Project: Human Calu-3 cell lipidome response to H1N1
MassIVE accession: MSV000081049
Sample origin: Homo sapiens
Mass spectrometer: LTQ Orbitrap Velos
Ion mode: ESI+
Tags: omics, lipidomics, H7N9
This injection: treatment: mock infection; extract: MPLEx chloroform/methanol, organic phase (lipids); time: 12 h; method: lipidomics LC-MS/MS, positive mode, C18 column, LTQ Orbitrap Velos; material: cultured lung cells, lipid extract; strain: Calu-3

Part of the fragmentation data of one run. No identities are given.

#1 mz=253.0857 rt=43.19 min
> [229.9203,36%]
> [211.0281,10%]
> [195.0329,39%]
> [193.0002,14%]
> [168.9815,100%]
> [150.9532,14%]
> [132.9610,24%]
> [126.9352,12%]
> [116.9663,45%]
> [108.9250,64%]

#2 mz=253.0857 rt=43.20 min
> [236.1447,5%]
> [235.1158,56%]
> [217.1316,15%]
> [211.0672,46%]
> [207.1968,10%]
> [197.1467,4%]
> [194.9532,100%]
> [192.9357,30%]
> [151.0629,4%]

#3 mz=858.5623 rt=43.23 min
> [841.6134,84%]
> [840.5742,78%]
> [813.6547,27%]
> [800.7333,70%]
> [799.6862,100%]
> [773.7506,62%]
> [771.5364,88%]
> [691.4280,44%]
> [673.7200,43%]
> [184.0604,80%]

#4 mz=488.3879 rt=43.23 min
> [367.1396,5%]
> [327.2482,100%]
> [127.1099,85%]
> [109.0997,33%]

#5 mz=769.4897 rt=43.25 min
> [459.2411,100%]
> [441.2296,8%]
> [431.2101,99%]
> [413.2003,8%]
> [339.2839,35%]
> [311.2534,36%]
> [194.9994,6%]
> [184.0703,30%]
> [120.9643,16%]

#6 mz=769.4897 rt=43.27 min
> [751.5868,17%]
> [710.6528,9%]
> [459.2382,100%]
> [457.2313,6%]
> [431.2202,97%]

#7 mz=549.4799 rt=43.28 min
> [549.4797,100%]
> [377.3918,13%]
> [237.2179,19%]
> [137.1305,11%]
> [135.1149,21%]
> [123.1152,21%]
> [121.0995,23%]
> [109.0998,31%]
> [97.1000,21%]
> [95.0843,44%]

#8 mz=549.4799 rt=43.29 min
> [549.4871,100%]
> [531.3912,36%]
> [530.4239,4%]
> [493.2838,5%]
> [475.5096,5%]
> [395.4080,11%]
> [265.2473,4%]
> [239.1740,14%]
> [237.1800,22%]
> [219.2399,5%]

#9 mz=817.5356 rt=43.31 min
> [799.4980,69%]
> [785.7423,22%]
> [773.3409,12%]
> [761.5604,26%]
> [758.8584,12%]
> [645.5428,16%]
> [599.4548,100%]
> [505.3322,50%]
> [487.3537,17%]
> [433.2685,20%]

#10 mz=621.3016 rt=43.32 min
> [565.2581,100%]
> [509.1772,36%]
> [453.1304,5%]
> [433.1368,16%]
> [335.1092,15%]
> [279.0591,6%]
> [271.2661,12%]
> [241.1423,8%]

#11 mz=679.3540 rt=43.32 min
> [363.3368,7%]
> [308.3362,7%]
> [291.2300,9%]
> [282.7186,6%]
> [186.0739,11%]
> [185.0737,25%]
> [184.0704,100%]
> [133.0842,16%]
> [119.0527,7%]
> [96.0484,6%]

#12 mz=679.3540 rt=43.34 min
> [670.8639,14%]
> [662.5214,100%]
> [661.5345,52%]
> [660.8104,11%]
> [644.4210,8%]
> [636.0600,8%]
> [623.1257,7%]
> [619.1823,11%]
> [184.9648,8%]
> [184.0941,13%]

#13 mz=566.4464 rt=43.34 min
> [566.4457,11%]
> [184.0704,35%]
> [124.9980,9%]
> [104.1056,100%]

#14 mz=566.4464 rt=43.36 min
> [557.7979,28%]
> [549.2485,84%]
> [548.5463,67%]
> [510.2054,83%]
> [508.7592,56%]
> [506.5273,32%]
> [505.4177,26%]
> [348.2198,83%]
> [347.1672,100%]
> [346.2161,40%]

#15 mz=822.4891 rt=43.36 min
> [822.4910,100%]
> [766.4295,7%]
> [604.3270,16%]
> [586.3162,38%]
> [386.1631,18%]
> [382.1683,6%]
> [368.1532,29%]
> [325.1478,9%]
> [219.1711,18%]
> [164.0043,8%]

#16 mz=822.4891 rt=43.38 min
> [766.4762,29%]
> [765.5732,4%]
> [604.3615,49%]
> [588.3754,4%]
> [586.3531,100%]
> [386.1646,16%]
> [382.0897,9%]
> [368.1311,25%]
> [325.1441,6%]

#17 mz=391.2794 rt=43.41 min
> [373.1825,9%]
> [279.1009,100%]
> [260.9833,31%]
> [166.9582,16%]
> [148.9445,89%]
> [113.0529,32%]

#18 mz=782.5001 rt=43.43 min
> [346.1711,29%]
> [303.1660,20%]
> [260.1608,44%]
> [219.1710,100%]
> [184.0706,15%]
> [146.9796,4%]

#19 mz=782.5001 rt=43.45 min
> [764.5820,6%]
> [723.5599,20%]
> [641.5511,6%]
> [564.3062,100%]
> [346.1731,41%]
> [303.0965,7%]
> [260.1115,40%]

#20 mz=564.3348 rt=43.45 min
> [346.1713,35%]
> [260.1609,32%]
> [219.1711,100%]

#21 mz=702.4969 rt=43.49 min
> [685.5018,5%]
> [646.2377,6%]
> [643.5035,6%]
> [524.3146,13%]
> [503.4300,8%]
> [484.1714,36%]
> [306.1938,5%]
> [260.1345,5%]
> [219.9430,5%]
> [183.9655,100%]

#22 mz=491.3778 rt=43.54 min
> [482.7372,34%]
> [474.3522,21%]
> [473.3922,100%]
> [471.7429,19%]
> [451.9417,16%]
> [435.5275,17%]
> [433.3091,20%]
> [431.3019,36%]
> [417.2782,16%]
> [403.0494,19%]

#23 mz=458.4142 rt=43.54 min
> [458.4139,97%]
> [440.4039,5%]
> [325.3057,60%]
> [174.1463,100%]
> [156.1360,17%]

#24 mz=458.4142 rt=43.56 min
> [458.4168,100%]
> [440.5124,13%]
> [325.2913,96%]
> [174.0864,43%]
> [156.1561,6%]

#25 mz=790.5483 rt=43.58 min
> [773.9227,26%]
> [772.6477,56%]
> [731.7312,36%]
> [730.9658,18%]
> [651.4496,17%]
> [605.6798,100%]
> [600.4354,13%]
> [591.3315,16%]
> [463.1888,32%]
> [184.0316,37%]

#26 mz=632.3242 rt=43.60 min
> [615.3552,20%]
> [614.3320,59%]
> [576.3853,33%]
> [572.6243,18%]
> [569.1743,11%]
> [562.2013,100%]
> [561.1566,15%]
> [545.3579,13%]
> [342.4173,11%]
> [163.0922,12%]

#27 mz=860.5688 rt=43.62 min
> [843.6460,69%]
> [842.6139,83%]
> [773.5660,67%]
> [740.5210,39%]
> [675.9301,67%]
> [522.3766,99%]
> [521.2841,64%]
> [504.1948,67%]
> [503.2687,100%]
> [476.5380,42%]

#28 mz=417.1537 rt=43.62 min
> [417.1529,100%]
> [361.0913,12%]
> [305.0293,6%]
> [279.1104,5%]
> [228.9990,28%]
> [223.0484,6%]
> [215.1397,5%]
> [165.0286,5%]
> [147.1147,21%]
> [147.0184,5%]

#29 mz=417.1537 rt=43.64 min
> [399.4336,9%]
> [361.0803,100%]
> [335.1784,41%]
> [304.9974,24%]
> [279.0570,45%]
> [271.2349,5%]
> [228.9610,11%]
> [222.9901,9%]
> [215.1013,13%]
> [146.9757,5%]

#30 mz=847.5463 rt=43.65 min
> [632.3023,5%]
> [626.2399,5%]
> [589.5703,5%]
> [552.3346,9%]
> [334.1733,9%]
> [298.9891,10%]
> [219.1709,100%]
> [211.0955,5%]
> [205.1544,15%]
> [184.0705,17%]

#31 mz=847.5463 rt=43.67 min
> [829.5778,14%]
> [826.0059,8%]
> [788.6774,14%]
> [787.9854,14%]
> [770.5690,100%]
> [703.6554,10%]
> [552.4021,61%]
> [429.1195,7%]
> [298.9873,21%]
> [219.1279,10%]

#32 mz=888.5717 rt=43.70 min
> [879.5310,41%]
> [874.4996,39%]
> [870.6549,100%]
> [852.3357,39%]
> [831.6072,35%]
> [818.5027,37%]
> [803.6874,66%]
> [802.4999,41%]
> [801.6133,85%]
> [386.3848,47%]

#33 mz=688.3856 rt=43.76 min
> [671.4510,31%]
> [670.5032,55%]
> [629.5472,22%]
> [628.3996,23%]
> [618.2136,100%]
> [616.1794,13%]
> [503.3470,26%]
> [433.3771,13%]
> [185.1651,16%]
> [183.9636,44%]

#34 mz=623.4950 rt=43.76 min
> [623.4946,100%]
> [133.0992,12%]
> [131.0838,20%]
> [119.0838,17%]
> [117.0683,16%]
> [109.0997,20%]
> [105.0684,12%]
> [95.0843,28%]
> [93.0686,15%]
> [91.0530,19%]

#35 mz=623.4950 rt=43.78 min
> [605.5518,15%]
> [567.3105,100%]
> [566.2572,12%]
> [511.2750,19%]
> [367.2612,41%]
> [339.3616,17%]
> [337.2084,25%]
> [313.2643,86%]
> [311.1751,11%]
> [239.1699,12%]

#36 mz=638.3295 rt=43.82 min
> [582.2366,100%]
> [581.2332,11%]
> [526.1752,39%]
> [525.1719,13%]
> [394.0840,10%]
> [393.0804,13%]
> [337.0187,8%]
> [186.0744,7%]
> [185.0737,16%]
> [184.0703,52%]

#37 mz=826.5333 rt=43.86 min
> [809.6899,16%]
> [808.5798,100%]
> [790.6177,23%]
> [767.5125,14%]
> [741.5624,13%]
> [646.5208,64%]
> [632.8346,10%]
> [608.4313,12%]
> [606.3063,13%]
> [184.0410,33%]

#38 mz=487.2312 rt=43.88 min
> [421.7734,12%]
> [417.1518,100%]
> [375.1655,25%]
> [361.0895,39%]
> [319.1057,20%]
> [228.9989,33%]
> [165.0285,25%]
> [147.1153,14%]
> [147.0186,49%]
> [117.0085,54%]

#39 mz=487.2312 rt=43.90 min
> [470.3034,4%]
> [469.3118,11%]
> [431.3378,11%]
> [417.1909,100%]

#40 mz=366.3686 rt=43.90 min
> [366.3678,100%]
> [284.2905,30%]
> [138.0527,2%]

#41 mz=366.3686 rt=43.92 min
> [351.2997,9%]
> [349.2121,67%]
> [348.3171,78%]
> [340.1230,42%]
> [309.0766,100%]
> [308.0907,12%]
> [306.9974,23%]
> [306.2321,26%]
> [305.1725,8%]
> [284.3419,69%]

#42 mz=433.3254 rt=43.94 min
> [210.9470,15%]
> [208.9500,14%]
> [149.0211,38%]
> [98.9828,100%]

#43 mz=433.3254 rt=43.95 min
> [322.8647,79%]
> [320.8723,100%]
> [319.0003,12%]
> [307.1822,13%]
> [293.1157,18%]
> [289.1007,76%]
> [275.0713,79%]
> [210.9402,10%]
> [141.0693,37%]
> [127.0373,33%]

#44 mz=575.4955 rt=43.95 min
> [575.4952,100%]
> [265.2487,23%]
> [237.2179,23%]
> [149.1303,19%]
> [135.1149,37%]
> [123.1152,20%]
> [121.0995,42%]
> [109.0997,34%]
> [97.0999,30%]
> [95.0843,52%]

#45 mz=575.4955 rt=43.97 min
> [559.5049,17%]
> [557.3684,43%]
> [501.4586,35%]
> [321.2677,59%]
> [265.1904,100%]
> [247.2694,14%]
> [237.1264,78%]
> [219.2113,27%]
> [149.1401,14%]
> [135.0002,22%]

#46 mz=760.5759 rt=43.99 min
> [743.5048,8%]
> [742.5968,52%]
> [620.1674,4%]
> [619.5222,67%]
> [601.6069,5%]
> [575.5846,6%]
> [183.9932,100%]

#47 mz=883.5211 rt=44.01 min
> [865.5229,13%]
> [798.5226,12%]
> [796.6560,4%]
> [627.4626,5%]
> [623.5786,100%]
> [622.5820,9%]
> [601.6920,6%]
> [545.2023,6%]
> [367.2517,12%]
> [282.9167,6%]

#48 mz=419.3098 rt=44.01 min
> [153.0521,26%]
> [149.0210,100%]
> [117.0677,7%]
> [109.1000,5%]

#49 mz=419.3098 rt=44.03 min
> [401.2701,19%]
> [359.1444,4%]
> [303.1209,4%]
> [293.1905,34%]
> [275.0460,100%]
> [149.0291,21%]
> [126.9884,38%]

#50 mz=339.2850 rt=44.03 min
> [339.2847,100%]
> [265.2487,6%]
> [247.2384,5%]
> [149.1303,7%]
> [135.1149,11%]
> [121.0995,12%]
> [111.1154,6%]
> [109.0997,12%]
> [97.1000,12%]
> [95.0843,14%]

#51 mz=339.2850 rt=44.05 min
> [339.2831,100%]
> [322.3152,58%]
> [321.2907,88%]
> [303.2793,22%]
> [267.2726,21%]
> [265.2181,78%]
> [247.2224,48%]
> [149.1465,17%]
> [137.1456,15%]
> [135.0694,15%]

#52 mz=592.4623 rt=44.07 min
> [592.4608,44%]
> [184.0706,18%]
> [104.1057,100%]

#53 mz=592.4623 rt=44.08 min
> [583.8046,51%]
> [576.3813,16%]
> [575.3160,87%]
> [574.4799,100%]
> [534.2325,16%]
> [533.3720,28%]
> [532.1973,14%]
> [522.2137,42%]
> [515.4333,20%]
> [183.9690,21%]

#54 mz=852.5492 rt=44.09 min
> [796.4237,8%]
> [792.4694,15%]
> [764.4188,7%]
> [667.4630,7%]
> [634.3356,27%]
> [602.3109,9%]
> [416.1742,12%]
> [286.9875,19%]
> [207.9946,7%]
> [184.0705,100%]

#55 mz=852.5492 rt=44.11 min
> [834.6506,22%]
> [796.5322,58%]
> [793.6908,33%]
> [792.5093,100%]
> [765.4709,33%]
> [764.4806,35%]
> [645.5996,15%]
> [634.3837,47%]
> [602.4010,16%]
> [286.9727,81%]

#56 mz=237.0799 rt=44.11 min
> [195.0333,80%]
> [134.9768,11%]
> [116.9665,100%]

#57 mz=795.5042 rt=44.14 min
> [459.2414,12%]
> [457.2255,13%]
> [359.2504,10%]
> [339.2841,100%]
> [337.2688,89%]
> [194.9997,14%]
> [184.0704,17%]
> [121.0993,7%]
> [120.9644,69%]
> [95.0842,8%]

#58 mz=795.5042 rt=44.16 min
> [777.6343,12%]
> [459.2422,69%]
> [457.1812,100%]
> [359.2766,6%]

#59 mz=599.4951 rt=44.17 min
> [599.4932,63%]
> [313.2688,64%]
> [135.1147,39%]
> [133.0991,29%]
> [123.1149,29%]
> [121.0994,64%]
> [109.0996,66%]
> [107.0840,31%]
> [95.0843,100%]
> [93.0687,46%]

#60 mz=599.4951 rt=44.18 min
> [590.6668,5%]
> [581.4499,10%]
> [543.2249,6%]
> [367.2644,4%]
> [339.2522,24%]
> [337.2605,4%]
> [313.2308,100%]
> [311.3047,13%]

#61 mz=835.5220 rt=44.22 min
> [818.7931,12%]
> [817.5488,16%]
> [776.6412,44%]
> [748.5642,100%]
> [747.6682,11%]
> [618.4591,11%]
> [579.7361,11%]
> [578.5791,9%]
> [497.2283,16%]
> [479.4670,19%]

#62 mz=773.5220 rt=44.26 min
> [755.5468,58%]
> [731.3510,18%]
> [727.5446,14%]
> [714.4679,86%]
> [712.6779,15%]
> [590.4853,17%]
> [499.2897,14%]
> [435.3607,17%]
> [339.2246,23%]
> [184.0910,100%]

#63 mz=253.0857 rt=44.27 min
> [229.9193,26%]
> [211.0275,13%]
> [195.0329,39%]
> [193.0000,13%]
> [168.9814,100%]
> [150.9538,10%]
> [132.9608,17%]
> [126.9352,13%]
> [116.9663,33%]
> [108.9250,47%]

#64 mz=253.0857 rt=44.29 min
> [235.1350,73%]
> [217.1519,12%]
> [211.0164,88%]
> [207.1387,9%]
> [195.0997,100%]
> [194.0355,5%]
> [193.0363,42%]
> [179.0483,4%]
> [175.1115,6%]
> [169.0550,11%]

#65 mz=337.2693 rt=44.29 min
> [337.2691,100%]
> [147.1147,9%]
> [133.0992,11%]
> [123.1151,15%]
> [121.0995,12%]
> [109.0996,22%]
> [107.0840,9%]
> [97.0998,9%]
> [95.0843,34%]
> [93.0686,9%]

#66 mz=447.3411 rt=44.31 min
> [414.1554,6%]
> [407.7847,12%]
> [391.1015,15%]
> [343.0540,6%]
> [335.0386,10%]
> [224.2247,5%]
> [170.1073,6%]
> [167.0308,10%]
> [149.0211,100%]
> [140.1424,6%]

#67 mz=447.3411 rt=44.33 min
> [447.3460,34%]
> [431.0713,11%]
> [430.3446,19%]
> [429.2571,29%]
> [391.1780,45%]
> [387.1635,14%]
> [307.1405,100%]
> [289.1766,81%]
> [149.0374,10%]
> [141.1093,65%]

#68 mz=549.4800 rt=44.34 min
> [549.4792,100%]
> [239.2334,11%]
> [237.2180,12%]
> [137.1305,11%]
> [135.1148,27%]
> [123.1151,22%]
> [121.0995,27%]
> [109.0997,29%]
> [97.0999,15%]
> [95.0843,39%]

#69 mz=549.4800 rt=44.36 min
> [541.1464,16%]
> [532.4446,21%]
> [531.3746,100%]
> [395.4436,18%]
> [313.2845,85%]
> [265.2668,18%]
> [239.2498,64%]
> [237.1831,99%]
> [219.1698,47%]
> [135.0036,31%]

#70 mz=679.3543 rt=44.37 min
> [662.5453,70%]
> [661.5539,100%]
> [657.4954,16%]
> [621.4905,32%]
> [619.6197,20%]
> [578.0151,19%]
> [549.3442,16%]
> [491.4068,25%]
> [488.8386,14%]
> [309.1316,15%]

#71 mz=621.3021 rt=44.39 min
> [603.4551,4%]
> [565.2968,100%]
> [509.1971,33%]
> [453.2582,5%]
> [433.1829,16%]
> [335.1514,15%]
> [279.1219,4%]
> [271.1916,11%]
> [241.1343,6%]

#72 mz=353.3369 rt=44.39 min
> [330.9109,7%]
> [285.2744,100%]
> [192.8936,6%]
> [137.1297,5%]
> [123.1153,9%]
> [116.9662,12%]
> [111.1148,6%]
> [109.0998,12%]
> [97.1002,9%]
> [95.0841,15%]

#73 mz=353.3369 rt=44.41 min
> [335.2507,27%]
> [317.2607,7%]
> [285.2539,100%]
> [283.2382,13%]
> [265.2188,5%]

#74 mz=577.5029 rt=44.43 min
> [577.5032,100%]
> [149.1303,24%]
> [135.1148,47%]
> [123.1151,25%]
> [122.1028,21%]
> [121.0994,54%]
> [111.1153,21%]
> [109.0997,43%]
> [97.0999,38%]
> [95.0843,67%]

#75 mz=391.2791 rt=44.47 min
> [373.3290,7%]
> [279.1120,100%]
> [260.9495,25%]
> [166.9837,14%]
> [148.9496,91%]
> [113.0454,30%]

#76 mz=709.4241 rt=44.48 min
> [681.4952,6%]
> [526.4525,22%]
> [477.8167,5%]
> [408.4158,6%]
> [263.2525,9%]
> [262.2489,48%]
> [190.2227,5%]
> [185.0737,16%]
> [184.0704,100%]
> [133.0834,9%]

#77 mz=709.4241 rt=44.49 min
> [692.5269,27%]
> [691.4292,31%]
> [690.7067,14%]
> [650.6543,46%]
> [611.6106,29%]
> [528.8036,10%]
> [483.4216,100%]
> [482.4267,82%]
> [464.4633,9%]
> [184.0767,20%]

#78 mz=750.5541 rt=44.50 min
> [750.5525,44%]
> [185.0741,4%]
> [184.0704,100%]
> [100.1107,7%]

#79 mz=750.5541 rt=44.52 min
> [732.7096,9%]
> [691.5634,7%]
> [496.3587,100%]
> [478.3633,32%]
> [184.0188,27%]

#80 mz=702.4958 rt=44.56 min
> [685.4555,9%]
> [684.2503,6%]
> [643.3862,5%]
> [524.3772,20%]
> [503.4360,9%]
> [484.2227,52%]
> [364.3042,6%]
> [306.1323,9%]
> [220.1159,6%]
> [184.0105,100%]

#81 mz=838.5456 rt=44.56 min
> [782.4211,37%]
> [631.5559,17%]
> [620.3204,29%]
> [602.3097,38%]
> [546.2495,18%]
> [402.1561,45%]
> [384.1480,15%]
> [219.1705,25%]
> [207.9947,44%]
> [184.0702,100%]

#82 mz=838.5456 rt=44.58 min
> [820.5679,35%]
> [782.6025,100%]
> [779.7122,31%]
> [655.6727,14%]
> [653.5773,51%]
> [620.4225,42%]
> [602.3683,57%]
> [546.4028,18%]
> [481.3413,14%]
> [402.3748,17%]

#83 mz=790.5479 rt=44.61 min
> [773.5063,60%]
> [772.6111,93%]
> [744.8558,13%]
> [731.5726,55%]
> [718.7971,14%]
> [605.6763,100%]
> [591.4960,25%]
> [461.2997,20%]
> [435.2426,21%]
> [184.1040,31%]

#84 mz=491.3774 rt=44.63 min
> [483.1680,39%]
> [474.3480,58%]
> [473.5234,100%]
> [455.1579,23%]
> [446.4737,16%]
> [431.4053,46%]
> [417.4312,19%]
> [415.2711,17%]
> [351.2552,19%]
> [319.8910,19%]

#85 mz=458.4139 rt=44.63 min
> [458.4138,84%]
> [440.4037,5%]
> [325.3057,51%]
> [174.1463,100%]
> [156.1360,14%]

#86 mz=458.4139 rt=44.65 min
> [441.3372,5%]
> [440.4665,10%]
> [326.2643,5%]
> [325.3101,100%]
> [174.1289,49%]
> [156.0768,5%]

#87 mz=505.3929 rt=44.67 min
> [496.9320,100%]
> [493.8803,18%]
> [488.4805,54%]
> [487.4363,71%]
> [463.0648,16%]
> [447.4281,14%]
> [445.5452,49%]
> [433.2164,13%]
> [393.1747,13%]
> [193.0918,13%]

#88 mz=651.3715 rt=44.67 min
> [283.2621,4%]
> [185.0744,21%]
> [184.0704,100%]
> [159.0776,6%]
> [124.9994,5%]

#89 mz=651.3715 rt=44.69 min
> [633.6278,8%]
> [632.8945,8%]
> [596.0367,8%]
> [595.4285,100%]
> [591.3833,4%]
> [589.4249,7%]
> [539.3640,4%]
> [455.3034,5%]
> [307.2068,4%]
> [184.0391,9%]

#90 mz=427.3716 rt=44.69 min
> [269.2067,5%]
> [147.0632,7%]
> [129.0528,60%]
> [111.0425,100%]
> [101.0583,50%]

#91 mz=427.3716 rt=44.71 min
> [409.2864,23%]
> [287.1989,20%]
> [269.1353,100%]
> [129.0033,14%]

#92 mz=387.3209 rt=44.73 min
> [267.2642,14%]
> [151.1460,5%]
> [137.1305,17%]
> [123.1152,36%]
> [121.0631,15%]
> [111.1153,25%]
> [109.0997,72%]
> [105.0685,41%]
> [97.0999,48%]
> [95.0843,100%]

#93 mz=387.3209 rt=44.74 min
> [369.3094,8%]
> [267.2513,100%]
> [249.2171,13%]
> [137.0623,4%]
> [105.0439,11%]
> [97.1191,4%]

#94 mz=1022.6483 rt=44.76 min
> [1005.6692,11%]
> [1004.7023,100%]
> [964.5856,12%]
> [937.5948,5%]
> [903.5952,8%]
> [879.5607,9%]
> [860.6680,6%]
> [842.6996,8%]
> [518.6202,18%]
> [463.3080,4%]

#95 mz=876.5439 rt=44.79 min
> [859.7885,36%]
> [858.8130,64%]
> [821.5371,50%]
> [817.8623,78%]
> [791.6193,100%]
> [789.5795,33%]
> [787.8596,34%]
> [693.6627,30%]
> [691.6915,39%]
> [238.9165,29%]

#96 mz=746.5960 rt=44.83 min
> [746.5941,20%]
> [729.6642,8%]
> [728.6218,22%]
> [687.5411,4%]
> [605.5636,19%]
> [561.6483,4%]
> [547.5067,7%]
> [383.3274,9%]
> [364.2137,30%]
> [183.9831,100%]

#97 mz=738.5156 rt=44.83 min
> [265.2492,6%]
> [211.0331,39%]
> [185.0736,17%]
> [184.0702,100%]
> [155.0080,58%]
> [135.1149,7%]
> [121.0995,7%]
> [109.0995,8%]
> [98.9826,8%]
> [95.0843,14%]

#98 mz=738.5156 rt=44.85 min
> [720.3658,100%]
> [693.9771,33%]
> [682.5043,26%]
> [680.4812,70%]
> [664.4266,25%]
> [602.5740,73%]
> [475.1345,33%]
> [455.2603,40%]
> [265.2869,26%]
> [184.0944,72%]

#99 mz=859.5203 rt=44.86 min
> [599.4822,8%]
> [577.5007,22%]
> [576.4915,7%]
> [575.4877,6%]
> [313.2700,9%]
> [285.0193,19%]
> [284.0182,28%]
> [283.0146,100%]
> [185.0739,7%]
> [184.0703,53%]

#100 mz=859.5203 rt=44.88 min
> [841.6060,15%]
> [800.4629,10%]
> [599.5142,100%]
> [597.5273,12%]
> [577.6671,18%]
> [535.5736,10%]
> [505.2527,8%]
> [284.9698,16%]
> [284.0807,23%]
> [282.9731,65%]
